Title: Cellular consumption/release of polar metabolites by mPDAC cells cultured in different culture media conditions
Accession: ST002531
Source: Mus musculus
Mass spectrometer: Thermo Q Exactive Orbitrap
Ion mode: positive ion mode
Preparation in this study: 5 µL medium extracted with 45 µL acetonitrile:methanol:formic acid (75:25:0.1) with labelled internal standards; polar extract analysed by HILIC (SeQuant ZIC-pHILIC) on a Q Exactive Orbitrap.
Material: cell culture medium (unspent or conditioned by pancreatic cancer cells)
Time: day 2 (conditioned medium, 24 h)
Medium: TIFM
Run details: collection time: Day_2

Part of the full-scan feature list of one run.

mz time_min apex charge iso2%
86.060 10.17 4.0e6 - -
108.084 10.19 7.5e6 - -
105.074 10.19 4.1e6 1 6
78.046 10.21 4.3e6 - -
219.098 10.23 1.8e6 1 -
148.061 10.25 6.1e6 - -
227.125 10.25 1.1e6 - -
76.040 10.29 2.5e7 - -
109.060 10.29 1.6e7 - -
106.050 10.29 9.5e6 - -
132.073 10.29 1.3e6 - -
228.100 10.29 1.1e6 - -
119.073 10.31 1.5e6 - -
132.072 10.31 1.1e6 - -
212.096 10.33 3.6e7 1 5
76.040 10.33 2.7e7 1 -
117.066 10.33 1.8e6 - -
78.046 10.35 2.1e7 - -
184.065 10.37 6.0e6 - -
189.091 10.37 1.4e6 - -
148.053 10.37 1.3e6 - -
184.090 10.37 1.2e6 - -
118.061 10.39 2.5e7 1 -
367.140 10.39 4.0e6 1 -
125.000 10.39 1.3e6 - -
184.074 10.41 8.1e8 1 1
262.051 10.41 1.8e7 1 4
206.056 10.41 2.7e6 - -
185.071 10.43 2.5e6 - -
155.082 10.43 1.6e6 - -
148.061 10.45 2.8e8 1 1
153.078 10.45 1.6e8 - -
135.067 10.45 1.4e7 - -
152.074 10.45 5.5e6 - -
84.045 10.45 2.6e6 - -
131.054 10.45 2.2e6 - -
194.085 10.45 1.5e6 - -
359.170 10.45 1.2e6 1 -
184.099 10.45 1.1e6 - -
102.055 10.47 2.3e6 - -
88.058 10.47 1.0e6 - -
176.103 10.49 1.4e8 1 1
182.124 10.49 3.8e7 - -
271.142 10.49 3.4e6 - -
181.120 10.49 1.7e6 - -
177.101 10.49 1.6e6 - -
159.077 10.51 2.8e7 1 -
198.086 10.51 2.6e6 - -
165.097 10.53 7.4e6 - -
200.103 10.53 1.3e6 - -
104.107 10.55 3.6e7 - -
162.077 10.59 9.4e6 1 -
168.097 10.59 4.1e6 - -
363.167 10.63 1.4e6 - -
144.066 10.63 1.1e6 - -
138.059 10.65 3.9e7 - -
134.045 10.65 2.5e7 1 -
104.117 10.66 1.2e6 - -
281.138 10.68 1.3e6 - -
104.103 10.70 4.3e6 - -
114.067 10.74 7.3e6 1 -
104.107 10.78 9.5e8 - -
88.076 10.78 2.0e6 - -
212.044 10.80 5.1e6 1 -
276.120 10.80 4.0e6 1 -
182.085 10.82 1.2e6 - -
104.107 10.84 1.1e9 1 -
105.111 10.84 5.9e7 1 -
113.164 10.84 4.4e7 1 -
205.082 10.84 5.4e6 1 -
104.113 10.88 2.0e6 - -
104.118 10.88 1.9e6 - -
104.095 10.88 1.2e6 3 -
104.117 10.90 3.2e6 - -
104.098 10.90 2.4e6 - -
104.101 10.90 1.9e6 - -
106.112 10.90 1.7e6 - -
104.099 10.92 1.1e6 - -
105.042 10.98 1.1e6 - -
104.107 11.00 6.3e8 - -
122.072 11.02 1.9e6 - -
100.112 11.02 1.0e6 - -
241.032 11.06 2.0e6 1 12
265.113 11.08 3.9e7 1 4
249.046 11.10 1.6e6 - -
144.048 11.12 2.4e6 1 -
142.027 11.16 1.1e7 1 1
230.099 11.34 1.0e6 - -
104.071 11.80 7.2e6 - -
427.096 11.94 6.8e6 1 8
104.071 11.96 7.6e6 - -
278.064 11.96 1.2e6 1 2
203.151 11.98 1.5e6 1 -
277.104 12.04 3.0e6 1 2
114.067 12.07 7.4e6 - -
104.107 12.07 3.3e6 - -
227.126 12.09 1.2e6 1 -
156.077 12.13 3.4e6 - -
157.170 12.37 2.5e6 1 -
104.071 12.39 8.0e6 1 -
613.160 12.43 4.2e6 1 10
104.071 12.55 8.3e6 - -
104.107 12.59 2.0e6 - -
104.107 12.67 1.7e6 - -
210.062 12.77 1.7e6 1 2
215.017 12.81 1.1e7 1 1
138.114 12.81 1.7e6 - -
256.044 12.81 1.3e6 1 -
116.071 12.83 1.6e6 - -
121.088 12.93 2.1e6 - -
132.077 12.95 2.5e6 - -
104.107 12.97 1.7e6 - -
133.098 12.99 1.1e8 1 -
138.114 12.99 2.5e7 - -
116.071 12.99 1.1e7 1 -
269.163 12.99 5.4e6 1 1
121.088 13.01 2.2e6 - -
115.087 13.03 4.7e6 1 -
338.343 13.03 1.4e6 - -
88.076 13.15 1.4e6 - -
104.071 13.43 7.3e6 1 -
88.076 13.43 1.4e6 - -
132.077 13.59 1.7e6 - -
104.071 13.73 7.2e6 - -
147.113 13.98 3.2e7 - -
153.133 13.98 6.4e6 - -
132.077 14.02 1.6e6 - -
147.113 14.06 4.0e7 1 -
136.107 14.06 1.8e6 - -
130.087 14.08 1.7e7 1 -
153.133 14.08 8.4e6 - -
181.129 14.48 1.3e6 - -
183.144 14.62 1.2e6 - -
181.140 14.64 3.0e8 - -
182.137 14.64 4.1e6 - -
180.136 14.66 1.2e7 - -
164.113 14.66 1.6e6 - -
135.115 14.70 1.4e6 - -
104.071 15.00 5.7e6 - -
104.071 15.26 5.5e6 - -
88.076 15.26 1.3e6 - -
132.077 15.67 1.1e6 - -
104.071 15.69 5.6e6 - -
